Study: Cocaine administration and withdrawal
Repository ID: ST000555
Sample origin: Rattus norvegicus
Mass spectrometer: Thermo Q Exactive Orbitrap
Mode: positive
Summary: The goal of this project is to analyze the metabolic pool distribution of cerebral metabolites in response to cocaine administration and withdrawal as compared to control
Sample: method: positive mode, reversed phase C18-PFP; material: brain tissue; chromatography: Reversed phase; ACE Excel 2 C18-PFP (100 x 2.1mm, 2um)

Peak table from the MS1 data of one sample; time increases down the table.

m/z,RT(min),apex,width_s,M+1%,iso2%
207.0,4.51,3.5e4,6,-,-
322.1,4.51,3.4e4,3,-,-
534.0,4.51,3.2e4,2,-,-
886.7,4.51,3.1e4,2,-,-
241.4,4.51,2.8e4,3,-,-
817.5,4.51,4.6e4,7,-,-
546.5,4.51,4.1e4,3,58,-
552.8,4.51,3.3e4,3,-,-
992.4,4.52,7.8e4,5,-,-
330.9,4.52,4.5e4,3,-,-
314.2,4.52,3.7e4,3,-,-
933.6,4.52,3.0e4,6,-,-
861.4,4.52,2.9e4,9,-,-
544.9,4.52,2.8e4,4,-,-
743.4,4.52,2.8e4,3,-,-
562.1,4.53,6.9e4,3,44,-
772.2,4.53,5.7e4,5,-,-
564.7,4.53,3.7e4,2,-,-
239.2,4.53,3.5e4,3,-,-
332.0,4.53,3.3e4,3,36,-
558.0,4.53,3.1e4,2,-,-
573.0,4.54,5.0e4,2,-,-
810.4,4.54,4.6e4,5,-,-
574.0,4.54,4.5e4,4,-,-
916.0,4.54,4.0e4,5,-,-
261.1,4.54,3.5e4,6,-,-
897.9,4.54,3.4e4,3,-,-
861.9,4.54,3.3e4,6,-,-
192.2,4.54,1.0e5,2,-,-
895.3,4.54,7.6e4,3,-,-
571.1,4.54,5.0e4,3,-,-
917.1,4.54,4.8e4,3,-,-
908.6,4.54,4.0e4,3,68,-
889.9,4.55,9.5e4,3,51,14
595.0,4.55,6.1e4,2,-,-
833.0,4.55,5.5e4,4,-,-
935.9,4.55,5.3e4,4,-,-
583.8,4.55,4.3e4,2,-,-
907.1,4.55,4.1e4,4,83,-
208.6,4.55,3.6e4,5,-,-
911.3,4.55,3.4e4,3,68,-
329.4,4.55,3.3e4,4,-,-
566.8,4.55,3.2e4,2,27,-
889.4,4.56,7.1e4,3,31,-
926.7,4.56,6.3e4,5,-,-
997.3,4.56,5.5e4,2,-,-
893.1,4.56,4.2e4,3,-,-
840.4,4.56,2.8e4,2,-,-
821.9,4.57,6.6e4,2,-,-
980.5,4.57,5.6e4,4,-,-
606.2,4.57,5.2e4,3,-,-
863.1,4.57,4.0e4,2,-,-
408.3,4.57,3.0e4,3,-,-
986.6,4.57,3.5e4,3,-,-
894.8,4.57,3.4e4,6,-,-
597.6,4.57,3.1e4,2,-,-
916.5,4.57,3.0e4,4,-,-
905.9,4.57,3.0e4,2,-,-
855.9,4.58,1.1e5,3,-,-
996.7,4.58,7.2e4,4,-,-
598.4,4.58,3.4e4,2,32,-
317.3,4.58,3.0e4,3,-,-
494.0,4.58,2.8e4,3,-,-
204.5,4.59,5.6e4,5,-,-
977.1,4.59,4.8e4,2,-,-
316.3,4.59,3.5e4,4,-,-
619.5,4.59,3.3e4,2,48,-
920.3,4.60,7.1e4,2,-,-
837.2,4.60,6.1e4,2,-,-
195.2,4.60,6.0e4,6,-,-
168.4,4.60,3.6e4,2,-,-
943.9,4.60,3.2e4,3,-,-
627.8,4.60,3.0e4,3,-,-
223.1,4.60,8.5e4,2,-,-
949.9,4.60,3.1e4,3,-,-
518.4,4.61,2.9e4,2,-,-
251.2,4.62,2.8e4,6,-,-
174.5,4.63,4.0e4,4,-,-
950.7,4.63,3.8e4,4,-,-
902.5,4.63,2.9e4,5,-,-
914.9,4.64,5.2e4,3,-,-
197.1,4.65,3.6e4,4,-,-
569.3,4.66,3.9e4,4,35,-
954.2,4.66,2.8e4,2,-,-
568.6,4.67,2.8e4,3,-,-
200.5,4.69,5.5e4,3,-,-
592.5,4.69,4.8e4,3,-,-
589.6,4.69,3.1e4,2,-,-
495.8,4.69,6.1e4,2,-,-
174.5,4.69,4.0e4,2,-,-
575.2,4.69,3.4e4,4,-,-
955.2,4.70,5.3e4,4,-,-
604.8,4.70,4.7e4,1,-,-
621.5,4.70,3.8e4,3,-,-
594.4,4.70,2.7e4,3,-,-
395.5,4.72,6.5e4,3,-,-
379.2,4.72,3.8e4,3,-,-
999.4,4.72,3.5e4,3,-,-
205.3,4.72,3.2e4,4,-,-
534.8,4.72,2.8e4,3,-,-
863.2,4.73,7.8e4,3,-,-
194.7,4.73,4.7e4,6,-,-
401.5,4.73,3.7e4,2,40,-
535.5,4.73,2.9e4,3,-,-
929.4,4.74,1.0e5,4,-,-
876.0,4.74,1.0e5,3,-,-
549.3,4.74,4.2e4,5,-,-
175.0,4.74,3.0e4,4,-,-
203.1,4.74,2.8e4,4,-,-
992.4,4.75,9.0e4,3,-,-
212.7,4.75,3.1e4,6,-,-
228.3,4.75,5.6e4,3,-,-
244.3,4.77,8.3e4,2,19,7
180.3,4.77,7.5e4,8,-,-
830.7,4.77,4.9e4,2,-,-
886.3,4.77,4.8e4,5,-,-
174.4,4.77,3.5e4,3,-,-
993.2,4.78,5.3e4,1,-,-
960.6,4.78,5.2e4,2,-,-
950.8,4.78,3.9e4,4,-,-
976.8,4.79,6.2e4,5,-,-
821.2,4.79,3.4e4,4,-,-
913.7,4.80,6.5e4,1,-,-
890.7,4.81,1.1e5,3,-,-
981.4,4.81,8.3e4,4,-,-
955.9,4.81,6.2e4,5,-,-
860.2,4.81,5.3e4,2,-,-
993.3,4.82,1.2e5,3,-,-
945.4,4.82,1.0e5,2,-,-
925.4,4.82,9.8e4,2,-,-
978.5,4.82,9.7e4,2,-,-
974.9,4.82,9.1e4,3,-,-
838.5,4.82,8.8e4,3,-,-
965.4,4.82,8.5e4,4,-,-
989.2,4.82,7.5e4,3,-,-
968.5,4.82,6.9e4,3,-,-
956.9,4.82,6.2e4,2,-,-
887.4,4.82,6.0e4,4,-,-
829.7,4.82,5.6e4,4,-,-
967.2,4.82,4.0e4,4,-,-
890.2,4.82,1.1e5,3,-,-
976.2,4.82,1.1e5,2,-,-
904.4,4.82,1.1e5,2,-,-
888.6,4.82,8.8e4,5,-,-
939.7,4.82,7.1e4,2,-,-
987.3,4.83,1.3e5,4,-,-
868.3,4.83,1.1e5,1,-,-
951.2,4.83,8.1e4,3,-,-
986.1,4.83,7.2e4,3,-,-
960.4,4.83,6.5e4,3,-,-
806.7,4.83,6.0e4,3,-,-
843.3,4.83,5.8e4,3,-,-
948.1,4.83,5.6e4,4,-,-
873.4,4.83,4.3e4,3,-,-
219.2,4.83,3.3e4,2,-,-
905.5,4.84,1.2e5,2,-,-
926.8,4.84,8.4e4,3,-,-
903.5,4.84,7.7e4,1,11,-
972.2,4.84,7.6e4,3,-,-
962.6,4.84,4.3e4,2,-,-
860.9,4.84,3.8e4,2,-,-
816.8,4.84,3.1e4,3,-,-
930.6,4.85,4.7e4,2,-,-
810.4,4.85,3.8e4,4,-,-
883.7,4.86,8.7e4,3,-,-
856.1,4.86,6.1e4,3,-,-
837.0,4.86,4.8e4,4,-,-
995.6,4.86,4.5e4,2,-,-
954.9,4.86,3.8e4,3,-,-
206.1,4.86,3.4e4,5,-,-
911.7,4.86,1.1e5,4,-,-
186.2,4.86,9.7e4,3,-,-
760.0,4.86,9.6e4,3,10,-
885.3,4.86,6.9e4,3,-,-
884.2,4.86,6.2e4,5,-,-
871.9,4.86,4.7e4,5,-,-
838.0,4.86,4.5e4,2,-,-
802.6,4.86,4.2e4,3,-,-
835.2,4.86,3.7e4,3,76,-
800.6,4.86,3.4e4,3,-,-
719.4,4.86,2.7e4,2,-,-
851.9,4.87,9.6e4,5,-,-
999.7,4.87,8.5e4,5,-,-
721.0,4.87,5.7e4,4,-,-
909.5,4.87,3.8e4,4,-,-
862.1,4.88,8.5e4,5,-,-
793.8,4.88,7.1e4,3,-,-
824.1,4.88,6.2e4,4,-,-
828.6,4.88,5.4e4,2,-,-
790.9,4.88,2.8e4,2,-,-
939.5,4.89,8.8e4,5,-,-
988.0,4.89,8.3e4,5,-,-
878.5,4.89,6.6e4,2,-,-
963.7,4.89,5.8e4,3,-,-
949.6,4.89,4.5e4,2,-,-
973.1,4.90,6.3e4,3,-,-
405.5,4.90,6.0e4,2,38,-
160.4,4.90,5.5e4,3,-,-
404.4,4.90,5.4e4,2,-,-
920.4,4.90,4.8e4,3,-,-
852.8,4.90,4.6e4,7,-,-
262.1,4.90,3.6e4,4,-,-
292.4,4.90,3.3e4,3,-,-
374.2,4.90,3.1e4,2,-,-
375.0,4.90,1.3e5,2,-,-
253.0,4.90,7.7e4,3,-,-
293.4,4.90,5.8e4,3,-,-
376.9,4.90,5.4e4,2,-,-
829.5,4.90,4.5e4,2,-,-
408.1,4.90,3.9e4,3,-,-
914.8,4.90,3.5e4,2,-,-
916.9,4.90,3.4e4,2,-,-
295.9,4.90,2.9e4,3,-,-
265.1,4.91,6.7e4,4,27,-
827.4,4.91,6.2e4,4,-,-
262.9,4.91,6.2e4,4,-,-
788.8,4.91,4.7e4,4,-,-
961.6,4.91,3.4e4,4,-,-
294.5,4.91,3.4e4,2,-,-
390.4,4.91,3.2e4,3,-,-
938.5,4.91,3.0e4,5,-,-
976.5,4.92,5.5e4,3,-,-
94.2,4.92,4.4e4,2,-,-
270.1,4.92,4.1e4,3,-,-
910.7,4.93,5.6e4,2,-,-
989.3,4.93,3.9e4,2,-,-
868.1,4.93,3.2e4,3,-,-
899.4,4.93,3.5e4,4,-,-
470.2,4.93,3.3e4,4,-,-
895.6,4.94,4.9e4,4,-,-
949.7,4.94,3.4e4,4,-,-
506.5,4.94,2.9e4,2,-,-
505.9,4.95,4.6e4,3,-,-
904.8,4.95,3.4e4,3,-,-
179.2,4.96,7.0e4,3,-,-
928.2,4.96,5.2e4,3,-,-
505.5,4.96,3.6e4,4,-,-
975.6,4.96,3.5e4,2,-,-
473.4,4.97,9.2e4,2,32,19
467.4,4.97,4.9e4,3,-,-
274.2,4.97,3.8e4,2,-,-
498.2,4.98,3.7e4,2,-,-
451.1,4.98,3.5e4,3,-,-
86.5,4.98,3.5e4,5,-,-
97.9,4.99,4.7e4,23,-,-
197.7,4.99,3.4e4,3,-,-
309.2,4.99,2.9e4,4,-,-
195.9,5.00,1.1e5,19,-,-
215.2,5.00,3.2e4,3,-,-
873.7,5.00,3.0e4,4,-,-
231.2,5.00,2.8e4,8,-,-
327.5,5.01,3.7e4,2,-,-
269.1,5.01,3.6e4,4,-,-
232.2,5.01,3.5e4,3,-,-
384.2,5.01,3.3e4,2,-,-
95.2,5.01,9.9e4,4,-,-
326.5,5.01,7.0e4,2,-,-
300.1,5.02,9.0e4,2,-,-
195.2,5.02,8.6e4,5,-,-
258.1,5.02,4.7e4,2,-,-
194.3,5.03,3.2e4,6,-,-
598.5,5.03,2.8e4,3,-,-
271.2,5.03,6.6e4,3,-,-
164.3,5.04,5.2e4,16,-,-
528.3,5.04,4.0e4,2,-,-
248.1,5.04,3.2e4,3,-,-
234.0,5.05,1.1e5,4,-,-
217.1,5.05,1.1e5,2,-,-
335.2,5.05,9.3e4,3,-,-
239.2,5.05,4.8e4,5,-,-
563.5,5.05,4.4e4,2,-,-
533.4,5.05,3.1e4,3,39,-
393.2,5.05,2.8e4,3,-,-
145.2,5.06,1.1e5,5,-,-
389.3,5.06,6.6e4,3,33,-
391.2,5.06,5.3e4,3,-,-
373.3,5.06,3.3e4,3,-,-
144.3,5.06,3.3e4,7,-,-
334.0,5.06,7.1e4,2,-,-
519.4,5.06,6.0e4,2,-,-
216.3,5.06,5.8e4,7,-,-
339.3,5.06,5.3e4,3,-,-
284.1,5.07,7.1e4,3,-,-
267.2,5.07,5.3e4,4,-,-
368.4,5.07,4.6e4,3,-,-
329.4,5.07,3.7e4,9,-,-
400.4,5.08,1.2e5,2,30,-
539.5,5.08,1.2e5,2,-,-
519.9,5.08,7.8e4,3,34,-
347.1,5.08,7.2e4,2,36,-
262.1,5.08,6.1e4,2,-,-
525.3,5.08,4.8e4,4,46,-
166.1,5.08,4.2e4,18,-,-
503.0,5.08,3.4e4,7,-,-
523.4,5.08,3.0e4,3,-,-
454.0,5.08,2.9e4,2,-,-
426.4,5.09,8.1e4,2,-,-
545.4,5.09,7.1e4,2,39,-
570.2,5.09,7.0e4,2,29,-
245.3,5.09,5.5e4,4,-,-
427.4,5.09,4.6e4,2,-,-
296.2,5.09,3.0e4,7,-,-
903.9,5.10,3.2e4,2,-,-
229.2,5.11,1.3e5,3,-,-
283.2,5.11,1.1e5,3,-,-
228.3,5.11,5.2e4,3,-,-
251.2,5.11,4.9e4,7,-,-
341.3,5.11,3.9e4,4,-,-
230.2,5.11,3.8e4,8,-,-
388.3,5.11,3.2e4,3,-,-
232.1,5.11,2.9e4,9,-,-
244.1,5.12,8.0e4,4,-,-
277.2,5.12,6.6e4,4,-,-
276.1,5.12,3.6e4,7,-,-
249.2,5.12,3.5e4,8,-,-
221.2,5.12,2.9e4,17,-,-
265.2,5.12,6.0e4,3,-,-
621.5,5.12,4.5e4,3,46,-
354.2,5.13,8.3e4,2,-,-
359.3,5.13,8.0e4,3,-,-
225.1,5.13,7.5e4,2,-,-
243.1,5.13,6.0e4,4,-,-
259.3,5.13,4.9e4,3,-,-
344.0,5.13,3.2e4,4,-,-
133.2,5.13,2.9e4,28,-,-
383.1,5.14,6.4e4,2,-,-
428.4,5.14,5.3e4,2,-,-
456.0,5.14,3.6e4,2,-,-
236.2,5.14,3.5e4,4,-,-
355.3,5.14,3.5e4,4,-,-
345.2,5.14,3.4e4,5,-,-
589.9,5.14,3.0e4,2,-,-
242.2,5.14,3.0e4,5,-,-
377.4,5.14,2.9e4,3,-,-
595.4,5.14,2.9e4,7,-,-
880.0,5.14,2.9e4,3,-,-
394.4,5.14,2.8e4,4,-,-
524.1,5.14,2.8e4,10,-,-
669.2,5.14,2.8e4,3,64,-
383.4,5.14,7.5e4,3,-,-
575.3,5.14,4.1e4,3,-,-
241.2,5.14,3.1e4,7,-,-
256.2,5.14,2.8e4,14,-,-
200.8,5.15,1.3e5,11,-,-
466.1,5.15,5.9e4,2,42,-
574.1,5.15,3.9e4,3,-,-
213.2,5.15,3.4e4,11,-,-
647.5,5.15,3.4e4,3,-,-
163.1,5.15,3.2e4,21,-,-
220.1,5.15,3.2e4,23,-,-
376.2,5.15,3.0e4,15,-,-
183.2,5.15,2.8e4,24,-,-
266.1,5.15,2.8e4,7,-,-
331.4,5.16,8.0e4,3,-,-
320.0,5.16,6.6e4,3,-,-
297.2,5.16,6.4e4,3,-,-
257.0,5.16,4.4e4,8,-,-
294.1,5.16,3.5e4,4,-,-
268.6,5.16,2.8e4,3,-,-
235.2,5.16,7.8e4,3,-,-
202.0,5.16,3.7e4,19,-,-
119.1,5.16,3.5e4,14,-,-
387.3,5.16,3.4e4,3,-,-
611.4,5.16,3.3e4,5,-,-
285.2,5.16,3.0e4,6,-,-
196.8,5.17,1.3e5,15,-,-
341.9,5.17,6.6e4,3,-,-
642.2,5.17,6.4e4,2,47,-
679.6,5.17,3.5e4,3,-,-
617.5,5.17,3.3e4,3,-,-
643.0,5.17,3.2e4,4,-,-
426.2,5.18,9.3e4,2,45,-
456.5,5.18,4.0e4,3,-,-
440.6,5.18,3.9e4,3,-,-
674.4,5.18,3.0e4,3,-,-
281.2,5.19,4.2e4,8,-,-
223.2,5.19,3.6e4,16,-,-
298.3,5.19,3.5e4,9,-,-
533.9,5.19,3.2e4,3,-,-
219.2,5.19,3.4e4,3,-,-
150.2,5.19,3.3e4,30,-,-
180.3,5.20,8.5e4,17,-,-
365.2,5.20,3.6e4,5,-,-
608.5,5.20,2.8e4,5,-,-
284.0,5.21,8.7e4,2,-,-
314.2,5.21,6.1e4,4,-,-
268.2,5.21,4.9e4,3,-,-
255.2,5.22,3.2e4,11,-,-
289.1,5.23,1.0e5,3,-,-
463.3,5.23,7.9e4,2,-,-
313.1,5.23,1.2e5,3,-,-
301.3,5.23,1.1e5,3,-,-
461.3,5.23,8.3e4,2,44,-
329.2,5.23,6.7e4,4,-,-
288.3,5.23,6.1e4,10,-,-
445.3,5.23,5.7e4,2,-,-
336.2,5.23,5.2e4,2,-,-
419.4,5.23,4.5e4,2,-,-
450.3,5.23,4.2e4,4,-,-
429.3,5.23,4.1e4,2,-,-
